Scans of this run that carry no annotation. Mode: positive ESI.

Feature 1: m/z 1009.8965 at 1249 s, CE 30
142.857	100
323.439	90
353.767	78
929.289	99

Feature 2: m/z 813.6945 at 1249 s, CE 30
95.085	5
109.102	5
549.482	7
571.471	9
813.694	100

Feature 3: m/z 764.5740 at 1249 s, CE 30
88.112	6
102.127	100
105.115	3
112.992	4
183.827	3
232.039	3
310.243	3

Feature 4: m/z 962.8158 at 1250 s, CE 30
105.070	20
107.086	36
109.101	47
119.085	29
121.101	52
123.116	30
131.085	31
133.102	43
135.117	30
149.133	22
159.115	18
161.133	30
163.148	21
187.149	24
287.237	19
289.254	22
353.305	22
361.277	19
639.533	100
641.552	96
643.570	18
649.518	91

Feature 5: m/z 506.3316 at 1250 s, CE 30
62.599	18
88.112	100
102.128	26
150.800	15
228.309	18
453.288	18

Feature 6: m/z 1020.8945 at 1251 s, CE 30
127.652	78
156.556	88
836.863	100

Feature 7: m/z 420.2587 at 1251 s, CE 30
88.112	75
99.953	48
102.127	100
120.833	43
143.066	43

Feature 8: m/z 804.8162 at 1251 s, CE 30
88.112	100
110.889	43
184.074	60
215.912	53
357.177	49
568.339	40

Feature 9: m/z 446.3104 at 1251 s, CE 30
88.112	100
102.128	46
131.429	18

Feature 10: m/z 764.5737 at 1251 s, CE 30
102.127	100
103.131	18
118.846	7
446.995	8

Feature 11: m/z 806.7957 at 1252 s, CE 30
88.112	100
95.085	56
184.074	84
336.950	53
521.459	56

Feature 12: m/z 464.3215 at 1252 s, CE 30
70.993	32
74.096	98
88.112	100
102.128	40
130.900	40
163.159	32
322.839	36
436.277	35

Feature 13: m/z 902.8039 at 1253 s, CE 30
95.085	76
110.104	65
165.860	60
221.870	65
250.253	63
603.513	73
614.529	92
615.524	100
616.531	89

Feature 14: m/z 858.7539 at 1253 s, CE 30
95.086	60
109.102	34
250.254	80
431.320	28
573.488	100
575.503	87

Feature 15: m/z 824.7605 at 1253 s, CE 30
95.085	60
184.074	92
556.475	41
566.514	100
654.550	52

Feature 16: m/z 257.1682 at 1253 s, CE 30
75.079	19
236.037	21
257.167	100

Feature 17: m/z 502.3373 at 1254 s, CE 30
88.112	100
102.128	18
337.788	12
351.867	13
397.417	13
497.898	14

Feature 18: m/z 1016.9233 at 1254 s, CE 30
109.101	54
189.826	54
232.091	58
589.522	100

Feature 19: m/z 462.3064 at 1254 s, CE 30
58.163	26
79.635	31
88.112	100
102.127	62
103.789	31
228.061	26
262.658	29

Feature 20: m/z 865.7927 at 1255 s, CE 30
95.085	54
107.857	35
121.101	37
167.012	31
386.945	38
563.510	38
575.503	53
578.520	69
579.514	54
597.488	100

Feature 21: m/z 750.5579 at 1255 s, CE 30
88.112	100
295.809	7
486.819	6
615.757	7

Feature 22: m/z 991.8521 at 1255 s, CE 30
110.696	80
117.844	91
410.994	100
775.622	92

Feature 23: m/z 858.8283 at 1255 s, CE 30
95.086	100
109.102	44
121.101	41
139.075	37
250.254	40
319.962	39
573.496	39
575.499	39
576.504	69
589.517	34

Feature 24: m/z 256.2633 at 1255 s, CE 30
50.801	12
54.761	11
119.337	12
185.672	13
248.951	12
256.263	100

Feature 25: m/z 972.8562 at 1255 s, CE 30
102.127	100
103.131	18
171.068	4
217.258	3
446.385	4
465.442	4
767.767	4

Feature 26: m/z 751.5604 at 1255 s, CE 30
88.112	100
89.116	16
90.461	12
106.301	10
144.445	12
177.682	12
256.082	12

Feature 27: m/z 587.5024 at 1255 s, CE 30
109.101	40
125.168	38
171.901	37
537.556	38
587.501	100

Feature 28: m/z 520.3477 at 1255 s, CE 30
66.092	34
88.112	100
90.979	35
102.128	81
106.138	30
330.147	31

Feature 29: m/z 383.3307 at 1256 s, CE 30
68.961	22
110.943	23
122.109	20
146.170	24
320.739	25
352.044	24
359.107	21
383.330	100

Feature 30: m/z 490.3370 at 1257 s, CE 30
88.112	100
91.055	35
91.161	33
167.570	36
204.207	37

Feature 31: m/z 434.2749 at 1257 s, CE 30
88.112	100
99.012	45
183.207	52
326.859	52

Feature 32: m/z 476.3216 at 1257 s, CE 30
88.112	69
102.128	100
108.967	49
422.470	48

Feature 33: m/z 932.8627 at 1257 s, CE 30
102.127	100

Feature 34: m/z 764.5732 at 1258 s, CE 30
98.085	6
102.127	100
130.291	6
699.716	6

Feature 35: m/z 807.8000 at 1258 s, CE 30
88.112	24
122.158	23
184.073	100
227.902	22
523.471	49
535.473	30
563.504	43

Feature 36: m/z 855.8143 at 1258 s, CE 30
150.861	100
250.254	92
592.005	97
786.316	96

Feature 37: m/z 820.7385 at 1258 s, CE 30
102.127	43
184.074	83
225.845	28
535.469	100
548.562	33
575.506	60

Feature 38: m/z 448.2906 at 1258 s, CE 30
83.106	36
88.112	100
102.127	48
123.949	36

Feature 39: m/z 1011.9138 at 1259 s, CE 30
126.892	77
138.034	95
204.005	77
265.079	79
296.351	92
323.323	89
446.779	77
450.110	86
462.226	82
515.019	88
515.297	80
539.023	79
566.323	76
583.244	77
600.974	77
675.877	91
686.926	87
855.190	91
861.667	100
908.098	97
926.083	80
1006.656	80

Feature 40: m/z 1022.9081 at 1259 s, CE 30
287.786	100
641.793	98
643.630	100
654.070	97

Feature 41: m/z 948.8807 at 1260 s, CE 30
102.127	100
103.131	19

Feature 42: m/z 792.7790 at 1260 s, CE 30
90.519	26
102.127	100
115.101	19
116.729	20
184.074	22
210.491	24

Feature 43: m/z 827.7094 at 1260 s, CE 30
94.008	32
184.074	100
224.015	33
503.161	43

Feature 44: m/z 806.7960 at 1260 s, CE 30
130.050	16
184.072	100
192.869	18
345.405	16
471.452	17

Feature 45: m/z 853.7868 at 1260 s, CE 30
116.663	92
240.555	80
682.270	100

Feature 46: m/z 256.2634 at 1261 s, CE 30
76.804	16
100.730	13
139.105	13
148.271	13
256.264	100

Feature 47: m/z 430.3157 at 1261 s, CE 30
60.081	65
88.112	100
102.128	98
256.094	79

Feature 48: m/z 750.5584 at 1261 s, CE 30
88.112	100
157.839	11
433.253	9
513.237	10
609.246	11

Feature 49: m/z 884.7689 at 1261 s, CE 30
95.085	100
501.289	54
554.961	59
577.227	55
587.516	62
884.777	82

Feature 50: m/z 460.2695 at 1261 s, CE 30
57.962	41
88.112	81
102.127	100
119.085	79
145.157	40

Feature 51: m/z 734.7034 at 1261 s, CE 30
143.256	96
154.987	87
158.264	100
226.687	88
430.100	98

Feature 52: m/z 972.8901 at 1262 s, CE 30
102.128	100
103.131	16
118.123	9
182.189	6
191.892	5
539.765	7
589.522	8

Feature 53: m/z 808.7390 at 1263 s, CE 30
95.085	63
97.102	60
184.074	84
521.026	54
523.471	100
549.490	93
563.504	69

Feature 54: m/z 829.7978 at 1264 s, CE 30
204.995	23
314.229	21
345.050	25
523.471	52
570.548	100

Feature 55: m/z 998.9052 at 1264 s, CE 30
123.925	91
148.560	100
179.198	92
444.668	99

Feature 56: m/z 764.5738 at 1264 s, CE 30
102.128	100
236.413	5
634.557	4

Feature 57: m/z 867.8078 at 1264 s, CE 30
95.086	100
123.029	81
143.858	78
161.828	91
162.213	94
425.069	82
837.743	92

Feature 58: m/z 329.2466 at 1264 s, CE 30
88.112	26
102.128	100
141.833	17
232.049	18

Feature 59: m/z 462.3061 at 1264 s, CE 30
88.112	100
102.127	70
116.711	48

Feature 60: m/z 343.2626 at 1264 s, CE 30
93.096	26
102.128	100
119.915	25
142.929	26

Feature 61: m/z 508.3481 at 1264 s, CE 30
76.915	36
88.112	100
110.965	33
242.859	38
248.880	35

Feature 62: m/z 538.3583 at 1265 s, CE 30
61.292	80
68.520	89
160.495	95
216.155	100

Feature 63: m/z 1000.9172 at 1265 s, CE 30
631.026	97
638.445	98
691.883	99
821.730	100
845.449	99

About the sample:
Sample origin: Caenorhabditis elegans
Acquired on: Thermo Orbitrap ID-X Tribrid
Material: whole worms (day 1 adults)
Genotype: wild type
Time: day 1 adult
Method: positive mode lipidomics, C18
Medium: NGM plates with OP50, 51 mM NaCl
Sample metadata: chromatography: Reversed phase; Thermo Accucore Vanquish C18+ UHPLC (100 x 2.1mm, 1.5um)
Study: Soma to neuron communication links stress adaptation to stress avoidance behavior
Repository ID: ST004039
